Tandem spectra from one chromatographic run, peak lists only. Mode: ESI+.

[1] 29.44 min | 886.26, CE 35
m/z (Th) | RA
--- | ---
273.87 | 267
287.05 | 124
291.99 | 236
432.85 | 215
435.61 | 61
449.05 | 68
453.80 | 999
493.71 | 82
493.96 | 66
494.92 | 65
563.95 | 77
594.91 | 130
690.96 | 87
739.87 | 80
827.49 | 84
829.26 | 139
829.44 | 108
838.27 | 65
849.12 | 103
856.31 | 67
868.08 | 101
873.67 | 64

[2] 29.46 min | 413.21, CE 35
m/z (Th) | RA
--- | ---
184.98 | 82
202.92 | 268
251.14 | 257
313.06 | 48
313.99 | 41
314.95 | 49
329.05 | 196
329.96 | 51
330.96 | 60
343.68 | 39
354.19 | 40
355.09 | 99
357.11 | 999
358.04 | 165
358.32 | 140
369.08 | 47
385.95 | 92
386.28 | 55
391.13 | 40
395.01 | 191
395.92 | 86
403.43 | 40

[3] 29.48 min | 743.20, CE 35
m/z (Th) | RA
--- | ---
303.02 | 539
448.99 | 999
596.95 | 27
610.86 | 320

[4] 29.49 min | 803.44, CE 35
m/z (Th) | RA
--- | ---
410.69 | 33
411.17 | 36
413.10 | 999
605.51 | 33
606.11 | 76
606.58 | 65
607.16 | 28
736.37 | 20

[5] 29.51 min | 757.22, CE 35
m/z (Th) | RA
--- | ---
286.96 | 694
432.88 | 999
448.90 | 23
449.14 | 32
574.95 | 20
594.26 | 37
594.86 | 262
663.33 | 21

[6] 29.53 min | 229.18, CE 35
m/z (Th) | RA
--- | ---
98.91 | 171
116.90 | 71
170.95 | 23
175.04 | 43
193.00 | 61
211.02 | 999
212.00 | 52

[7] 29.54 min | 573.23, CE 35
m/z (Th) | RA
--- | ---
217.00 | 24
217.17 | 22
226.05 | 26
243.91 | 68
261.90 | 105
347.84 | 24
375.88 | 572
376.78 | 80
377.04 | 71
393.86 | 774
394.92 | 75
410.15 | 193
410.65 | 71
410.90 | 29
411.28 | 31
491.30 | 22
542.09 | 40
542.23 | 26
543.39 | 31
554.52 | 20
556.05 | 999
557.10 | 187

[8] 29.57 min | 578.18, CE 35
m/z (Th) | RA
--- | ---
281.91 | 34
282.18 | 20
416.00 | 191
417.07 | 36
446.09 | 999
447.01 | 172
448.02 | 33
488.19 | 22
516.14 | 115
517.13 | 27
532.10 | 249
533.08 | 87
547.34 | 20
549.20 | 43
549.66 | 31
560.10 | 316
561.03 | 66

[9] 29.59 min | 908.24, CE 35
m/z (Th) | RA
--- | ---
476.12 | 331
477.10 | 69
705.12 | 26
762.13 | 999
763.08 | 299
764.09 | 83
851.17 | 41
852.22 | 22

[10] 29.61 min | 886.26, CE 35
m/z (Th) | RA
--- | ---
273.91 | 301
287.02 | 176
291.91 | 225
432.68 | 80
432.99 | 246
435.81 | 48
448.81 | 30
453.91 | 999
563.82 | 43
578.04 | 28
594.65 | 117
594.86 | 145
738.13 | 31
738.93 | 30
739.33 | 34
739.69 | 30
739.99 | 28
772.27 | 27
773.76 | 46
865.85 | 29
866.37 | 28
872.09 | 30

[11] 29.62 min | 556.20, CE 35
m/z (Th) | RA
--- | ---
216.87 | 66
226.09 | 44
241.99 | 215
243.94 | 117
260.04 | 999
261.00 | 103
261.18 | 83
262.00 | 36
328.18 | 42
340.93 | 39
375.89 | 87
376.17 | 43
394.02 | 994
395.06 | 175
440.82 | 38
483.13 | 39
537.19 | 39
538.03 | 148
539.03 | 70
542.69 | 41
543.58 | 39
545.90 | 40

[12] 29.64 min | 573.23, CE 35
m/z (Th) | RA
--- | ---
216.96 | 81
226.12 | 29
243.98 | 104
261.87 | 153
375.87 | 602
376.88 | 59
393.83 | 833
394.62 | 63
394.92 | 73
534.24 | 28
542.20 | 29
555.02 | 25
555.97 | 999
556.93 | 175
557.22 | 134

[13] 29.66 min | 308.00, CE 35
m/z (Th) | RA
--- | ---
174.92 | 103
179.92 | 42
201.90 | 265
202.91 | 41
207.99 | 83
208.97 | 84
222.76 | 28
237.91 | 36
243.97 | 747
244.96 | 278
245.96 | 28
260.99 | 88
265.90 | 566
266.82 | 49
279.91 | 999
280.87 | 111
288.97 | 159
289.97 | 39

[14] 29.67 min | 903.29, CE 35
m/z (Th) | RA
--- | ---
287.07 | 42
291.96 | 58
309.92 | 49
310.19 | 57
432.96 | 49
453.92 | 77
454.18 | 36
472.10 | 999
510.86 | 45
594.74 | 39
595.02 | 38
655.94 | 39
764.18 | 50
796.54 | 36
808.42 | 39
852.13 | 83
853.12 | 63
854.19 | 53
881.68 | 49
882.86 | 61
884.22 | 42
884.89 | 40

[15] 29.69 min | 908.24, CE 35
m/z (Th) | RA
--- | ---
476.06 | 368
477.09 | 67
705.14 | 43
762.13 | 999
763.08 | 314
764.10 | 84
851.10 | 51
851.98 | 22
852.20 | 21

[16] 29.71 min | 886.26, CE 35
m/z (Th) | RA
--- | ---
256.04 | 24
273.86 | 314
287.00 | 208
291.91 | 305
433.00 | 170
435.82 | 44
453.89 | 999
594.86 | 154
739.82 | 35
872.40 | 28

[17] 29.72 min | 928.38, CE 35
m/z (Th) | RA
--- | ---
898.59 | 544
903.32 | 644
904.82 | 508
905.82 | 612
906.91 | 598
907.30 | 389
909.64 | 999
911.89 | 458
912.45 | 750
915.29 | 795

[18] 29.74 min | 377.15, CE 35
m/z (Th) | RA
--- | ---
216.99 | 26
242.99 | 999
243.96 | 114
307.83 | 689
308.86 | 93
309.86 | 609
359.09 | 134
359.99 | 26

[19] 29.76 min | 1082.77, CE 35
m/z (Th) | RA
--- | ---
1037.94 | 716
1039.26 | 580
1039.60 | 657
1042.13 | 776
1042.58 | 999
1047.85 | 634
1052.63 | 833
1053.62 | 937
1056.32 | 573
1057.79 | 702
1058.01 | 949
1060.67 | 754
1060.99 | 732
1069.27 | 809
1070.27 | 763

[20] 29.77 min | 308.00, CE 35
m/z (Th) | RA
--- | ---
146.96 | 29
174.85 | 144
180.02 | 51
201.91 | 403
202.92 | 43
208.04 | 114
209.00 | 135
215.88 | 42
222.89 | 31
237.82 | 28
243.92 | 999
244.99 | 252
246.01 | 22
260.94 | 37
265.82 | 717
266.74 | 70
266.90 | 70
279.90 | 996
280.73 | 61
280.97 | 103
288.56 | 38
288.88 | 85

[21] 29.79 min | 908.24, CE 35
m/z (Th) | RA
--- | ---
476.11 | 385
477.13 | 64
478.22 | 20
705.09 | 31
762.06 | 999
763.05 | 300
764.08 | 87
851.12 | 60
852.04 | 30

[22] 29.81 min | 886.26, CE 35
m/z (Th) | RA
--- | ---
273.41 | 43
273.87 | 269
287.00 | 189
287.42 | 34
291.96 | 245
361.13 | 34
433.00 | 190
453.87 | 999
497.19 | 39
594.55 | 77
594.84 | 138
692.79 | 34
739.91 | 35
805.98 | 46
823.76 | 44
829.77 | 46
831.78 | 63
839.98 | 34
845.49 | 40
861.87 | 57
864.31 | 40
868.85 | 38

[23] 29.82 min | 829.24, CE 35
m/z (Th) | RA
--- | ---
286.93 | 868
432.91 | 999
553.49 | 28
583.13 | 71
583.41 | 29
594.83 | 24
639.15 | 20
682.82 | 35
683.09 | 22
707.18 | 23
709.91 | 33
733.46 | 40
741.64 | 24
764.61 | 25
768.31 | 23
787.18 | 21
788.40 | 24
788.67 | 31
807.55 | 39
811.16 | 23
812.90 | 25
813.90 | 21

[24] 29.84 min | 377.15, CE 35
m/z (Th) | RA
--- | ---
242.99 | 999
244.00 | 119
307.83 | 350
308.82 | 60
309.90 | 314
359.05 | 135
360.15 | 27

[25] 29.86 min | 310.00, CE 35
m/z (Th) | RA
--- | ---
146.91 | 40
174.84 | 33
176.87 | 86
201.95 | 170
202.91 | 78
203.90 | 292
207.98 | 75
209.04 | 124
209.96 | 77
211.06 | 84
239.74 | 48
239.92 | 41
244.01 | 397
245.00 | 261
245.95 | 843
246.95 | 231
266.88 | 85
267.89 | 687
268.87 | 63
280.95 | 147
281.91 | 999
282.84 | 140

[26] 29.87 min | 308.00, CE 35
m/z (Th) | RA
--- | ---
146.85 | 34
147.07 | 23
174.88 | 128
175.89 | 26
179.99 | 36
201.86 | 405
202.86 | 46
208.04 | 87
209.01 | 156
215.93 | 43
222.80 | 24
237.75 | 37
243.91 | 932
244.88 | 209
245.94 | 24
260.99 | 82
265.83 | 693
266.73 | 62
279.90 | 999
280.96 | 120
288.90 | 157
289.78 | 40

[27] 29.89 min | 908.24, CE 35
m/z (Th) | RA
--- | ---
401.02 | 24
419.05 | 31
476.14 | 418
477.17 | 88
705.10 | 53
756.95 | 55
757.14 | 23
762.14 | 999
763.13 | 376
764.06 | 98
838.39 | 22
846.55 | 31
851.07 | 55
851.27 | 53
852.19 | 31
853.45 | 27
879.49 | 23

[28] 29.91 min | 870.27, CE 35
m/z (Th) | RA
--- | ---
257.91 | 196
435.00 | 242
437.62 | 422
437.93 | 999
669.06 | 223
694.73 | 191
699.26 | 414
699.73 | 330
721.82 | 474
722.10 | 538
781.61 | 227
793.85 | 297
821.71 | 195
826.53 | 365
829.22 | 359
829.95 | 269
831.09 | 594
831.27 | 248
850.27 | 262
852.22 | 586
852.93 | 656
853.32 | 253

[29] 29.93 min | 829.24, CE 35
m/z (Th) | RA
--- | ---
286.99 | 855
432.92 | 999
583.26 | 53
583.47 | 50
664.37 | 32
749.76 | 78
765.21 | 28
769.94 | 51
781.46 | 29
785.92 | 31
786.08 | 36
788.73 | 29
800.70 | 34
801.88 | 103
803.54 | 40
806.79 | 39
810.06 | 44
810.70 | 28
812.07 | 28
812.35 | 36
815.67 | 44
817.27 | 89

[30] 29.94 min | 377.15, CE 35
m/z (Th) | RA
--- | ---
243.05 | 816
244.05 | 133
307.90 | 999
308.86 | 100
309.87 | 891
359.07 | 129
360.09 | 30

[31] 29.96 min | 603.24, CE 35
m/z (Th) | RA
--- | ---
216.95 | 147
292.04 | 213
405.76 | 437
406.07 | 225
406.82 | 143
409.00 | 205
423.47 | 173
423.82 | 420
426.92 | 265
427.17 | 275
485.95 | 289
487.69 | 142
488.00 | 172
495.99 | 350
514.05 | 477
515.09 | 121
566.99 | 125
567.25 | 124
585.18 | 363
585.98 | 989
586.17 | 999
587.00 | 192

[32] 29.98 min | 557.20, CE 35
m/z (Th) | RA
--- | ---
244.04 | 88
261.82 | 121
340.94 | 39
377.74 | 441
378.82 | 30
520.52 | 49
520.80 | 56
540.05 | 999
541.00 | 97

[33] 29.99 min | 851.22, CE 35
m/z (Th) | RA
--- | ---
419.03 | 248
420.04 | 44
705.14 | 999
706.12 | 325
707.13 | 81

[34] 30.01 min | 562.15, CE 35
m/z (Th) | RA
--- | ---
282.00 | 178
283.02 | 39
284.08 | 26
399.04 | 73
400.09 | 786
401.09 | 156
402.06 | 22
428.05 | 115
446.05 | 999
447.03 | 177
448.10 | 30
474.19 | 49
474.41 | 70
474.71 | 80
475.27 | 33
475.59 | 40
512.67 | 27
512.92 | 20
544.13 | 78
545.12 | 24

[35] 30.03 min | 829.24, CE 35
m/z (Th) | RA
--- | ---
287.00 | 999
432.87 | 917
553.50 | 22
594.87 | 36

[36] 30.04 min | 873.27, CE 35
m/z (Th) | RA
--- | ---
286.99 | 999
432.94 | 923
438.06 | 29
624.05 | 25
699.17 | 56
699.54 | 35
700.06 | 29
712.30 | 26
743.94 | 40
782.64 | 29
795.58 | 52
800.33 | 25
800.86 | 54
807.12 | 35
809.96 | 24
812.22 | 36
818.64 | 25
825.79 | 24
847.22 | 75
852.84 | 167
853.20 | 76
854.47 | 32

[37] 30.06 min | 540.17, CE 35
m/z (Th) | RA
--- | ---
226.08 | 58
242.00 | 207
244.00 | 102
259.99 | 704
260.92 | 125
261.83 | 66
377.94 | 999
378.85 | 153
379.12 | 210
419.97 | 60
420.79 | 49
491.04 | 287
491.54 | 143
492.03 | 113
497.81 | 62
498.00 | 65
498.18 | 60
509.40 | 156
509.81 | 319
510.21 | 65
521.95 | 212
525.47 | 152

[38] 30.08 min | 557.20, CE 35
m/z (Th) | RA
--- | ---
160.05 | 23
244.08 | 90
261.74 | 126
377.74 | 470
378.73 | 56
379.02 | 27
540.03 | 999
540.97 | 131

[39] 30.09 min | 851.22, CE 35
m/z (Th) | RA
--- | ---
419.08 | 217
420.06 | 43
705.15 | 999
706.10 | 296
707.10 | 61

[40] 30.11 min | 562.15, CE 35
m/z (Th) | RA
--- | ---
282.01 | 107
283.02 | 23
400.04 | 887
401.05 | 223
428.05 | 96
428.93 | 38
446.04 | 999
447.01 | 226
448.05 | 48
474.25 | 38
474.68 | 43
475.14 | 73
475.50 | 85
475.99 | 23
482.31 | 28
501.57 | 23
511.97 | 26
533.13 | 37
543.97 | 68
544.21 | 71
544.77 | 21
549.58 | 25

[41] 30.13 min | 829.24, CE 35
m/z (Th) | RA
--- | ---
287.02 | 999
432.94 | 968
594.71 | 25
594.97 | 28

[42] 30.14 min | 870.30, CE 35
m/z (Th) | RA
--- | ---
258.04 | 44
275.96 | 33
286.99 | 102
432.74 | 29
433.10 | 77
438.09 | 999
439.08 | 180
722.14 | 23

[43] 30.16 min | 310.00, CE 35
m/z (Th) | RA
--- | ---
174.85 | 51
176.89 | 70
201.91 | 149
202.89 | 46
203.86 | 238
207.99 | 66
208.99 | 72
210.04 | 59
224.92 | 43
239.94 | 34
243.99 | 361
245.02 | 223
245.92 | 681
246.96 | 187
266.74 | 50
266.94 | 64
267.83 | 678
268.81 | 61
280.87 | 129
281.91 | 999
282.86 | 111
289.51 | 204

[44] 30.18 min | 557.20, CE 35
m/z (Th) | RA
--- | ---
244.04 | 124
261.76 | 154
377.73 | 450
378.64 | 55
378.94 | 40
394.74 | 25
462.17 | 31
462.63 | 24
471.49 | 38
471.72 | 47
538.10 | 22
540.00 | 999
540.97 | 162
547.19 | 24

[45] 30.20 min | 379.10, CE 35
m/z (Th) | RA
--- | ---
185.00 | 241
185.96 | 21
216.97 | 32
242.97 | 29
244.06 | 45
309.85 | 999
310.92 | 164
311.92 | 350

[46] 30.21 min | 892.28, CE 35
m/z (Th) | RA
--- | ---
347.04 | 21
460.09 | 341
460.92 | 34
461.16 | 48
743.98 | 33
744.23 | 43
746.15 | 999
747.14 | 400
748.01 | 77
748.27 | 63
849.85 | 26
855.59 | 21
859.86 | 24

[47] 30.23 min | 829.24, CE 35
m/z (Th) | RA
--- | ---
287.01 | 999
432.96 | 953
553.04 | 30
553.22 | 54
577.97 | 21
582.94 | 26
583.19 | 28
583.39 | 20
594.78 | 20
675.64 | 21
707.32 | 27
707.77 | 22
773.52 | 27
790.58 | 31
798.78 | 25
799.06 | 30
810.12 | 22
812.94 | 22
813.95 | 31
816.40 | 38

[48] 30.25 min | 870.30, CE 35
m/z (Th) | RA
--- | ---
257.98 | 30
276.04 | 31
286.66 | 21
287.00 | 107
433.00 | 49
438.05 | 999
438.98 | 128
850.03 | 22

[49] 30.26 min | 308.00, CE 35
m/z (Th) | RA
--- | ---
174.87 | 118
179.97 | 46
201.91 | 300
202.95 | 26
207.92 | 97
208.94 | 114
215.87 | 45
222.87 | 21
237.86 | 27
243.99 | 935
245.00 | 242
245.96 | 30
261.06 | 20
265.87 | 630
266.85 | 75
279.90 | 999
280.90 | 123

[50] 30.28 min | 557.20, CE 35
m/z (Th) | RA
--- | ---
160.00 | 29
226.05 | 22
243.93 | 117
244.17 | 98
245.09 | 23
261.75 | 179
377.75 | 554
378.83 | 56
394.90 | 20
462.27 | 40
462.48 | 24
504.14 | 28
539.05 | 24
540.03 | 999
540.97 | 140

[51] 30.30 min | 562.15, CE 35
m/z (Th) | RA
--- | ---
282.07 | 166
283.11 | 23
400.05 | 768
401.09 | 185
428.18 | 60
428.83 | 30
429.04 | 32
446.05 | 999
447.12 | 203
448.10 | 52
465.27 | 38
474.16 | 57
474.37 | 40
474.90 | 78
475.21 | 44
534.41 | 27
544.06 | 74
544.27 | 84
544.54 | 35
544.89 | 30
545.09 | 29
553.23 | 28

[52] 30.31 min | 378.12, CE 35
m/z (Th) | RA
--- | ---
184.92 | 74
243.01 | 82
244.01 | 59
261.77 | 88
307.90 | 34
308.90 | 135
309.91 | 999
310.90 | 127

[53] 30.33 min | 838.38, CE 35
m/z (Th) | RA
--- | ---
601.32 | 78
658.14 | 78
658.39 | 76
675.30 | 108
691.17 | 124
709.24 | 162
710.25 | 128
776.30 | 124
778.26 | 84
779.22 | 82
793.26 | 530
794.24 | 265
795.34 | 83
803.19 | 183
804.22 | 278
805.21 | 77
810.32 | 711
811.37 | 336
812.39 | 76
820.27 | 507
821.24 | 999
822.18 | 452

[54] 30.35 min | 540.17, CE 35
m/z (Th) | RA
--- | ---
242.05 | 184
243.97 | 133
260.03 | 528
261.04 | 110
261.86 | 91
378.00 | 999
378.96 | 192
402.09 | 57
420.04 | 68
491.20 | 288
497.45 | 110
497.69 | 90
498.18 | 61
503.93 | 57
504.11 | 60
509.42 | 102
509.72 | 96
519.51 | 53
522.04 | 182
523.12 | 111
525.37 | 82
525.59 | 116

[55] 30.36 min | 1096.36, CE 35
m/z (Th) | RA
--- | ---
377.88 | 226
378.44 | 33
432.58 | 36
540.05 | 522
541.00 | 50
556.82 | 999
557.87 | 97
647.96 | 34
754.28 | 51
754.86 | 49
810.32 | 132
810.85 | 120
914.98 | 33
916.23 | 34
916.64 | 47
916.98 | 46
960.73 | 35
993.32 | 40
995.97 | 38
1013.11 | 35
1013.64 | 36
1039.27 | 35

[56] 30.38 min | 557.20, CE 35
m/z (Th) | RA
--- | ---
160.04 | 28
226.03 | 40
244.00 | 157
245.01 | 29
261.77 | 218
310.00 | 29
377.81 | 663
378.72 | 58
443.85 | 47
486.01 | 25
504.04 | 83
505.08 | 23
539.98 | 999
541.01 | 133

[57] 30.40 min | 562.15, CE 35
m/z (Th) | RA
--- | ---
282.00 | 182
283.04 | 23
400.04 | 670
401.09 | 211
428.05 | 74
429.10 | 31
446.05 | 999
447.10 | 247
448.16 | 36
474.23 | 67
474.93 | 22
475.46 | 31
475.99 | 36
533.63 | 29
544.09 | 88
545.15 | 51

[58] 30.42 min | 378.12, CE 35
m/z (Th) | RA
--- | ---
243.06 | 74
244.02 | 52
261.78 | 96
307.89 | 39
308.92 | 121
309.90 | 999
310.91 | 130

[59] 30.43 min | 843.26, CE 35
m/z (Th) | RA
--- | ---
287.01 | 999
303.00 | 60
303.18 | 45
392.95 | 60
432.95 | 993
478.00 | 71
592.90 | 52
593.87 | 69
594.62 | 140
594.90 | 155
679.09 | 52
680.97 | 87
711.40 | 47
784.61 | 52
818.23 | 56
818.50 | 86
823.01 | 68
824.08 | 52
824.76 | 235
825.12 | 165
826.76 | 58
833.10 | 61

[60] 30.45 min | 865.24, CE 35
m/z (Th) | RA
--- | ---
433.10 | 305
434.01 | 62
719.13 | 999
720.14 | 402
721.14 | 85

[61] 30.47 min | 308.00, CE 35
m/z (Th) | RA
--- | ---
174.87 | 129
179.96 | 49
201.88 | 268
202.92 | 31
207.93 | 76
208.87 | 117
210.04 | 20
215.92 | 34
222.91 | 39
237.82 | 25
238.04 | 21
239.82 | 22
243.95 | 704
244.92 | 222
246.00 | 41
265.82 | 578
266.85 | 56
279.97 | 999
280.90 | 153
281.67 | 22
281.92 | 39

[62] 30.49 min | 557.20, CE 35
m/z (Th) | RA
--- | ---
157.95 | 41
226.07 | 36
243.94 | 255
244.92 | 46
261.80 | 148
310.01 | 99
377.71 | 615
378.69 | 57
379.00 | 53
425.94 | 37
443.90 | 92
444.87 | 29
462.08 | 38
471.61 | 57
486.00 | 48
503.14 | 35
504.02 | 243
504.97 | 71
525.37 | 36
540.01 | 999
540.71 | 86
540.99 | 121

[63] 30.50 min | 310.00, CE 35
m/z (Th) | RA
--- | ---
176.79 | 125
177.02 | 122
201.94 | 115
202.83 | 48
203.90 | 263
208.04 | 68
209.05 | 60
210.07 | 46
211.07 | 47
224.92 | 39
243.98 | 337
244.93 | 172
245.99 | 630
246.96 | 206
266.86 | 47
267.83 | 581
268.78 | 61
279.05 | 45
280.90 | 118
281.91 | 999
282.91 | 127
289.51 | 140

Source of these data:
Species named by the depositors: Lotus japonicus
Acquired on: LTQ-FT (Thermo Fisher Scientific)
Sample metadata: tissue: leaf; organism: Lotus japonicus; ecotype: B-129
Project: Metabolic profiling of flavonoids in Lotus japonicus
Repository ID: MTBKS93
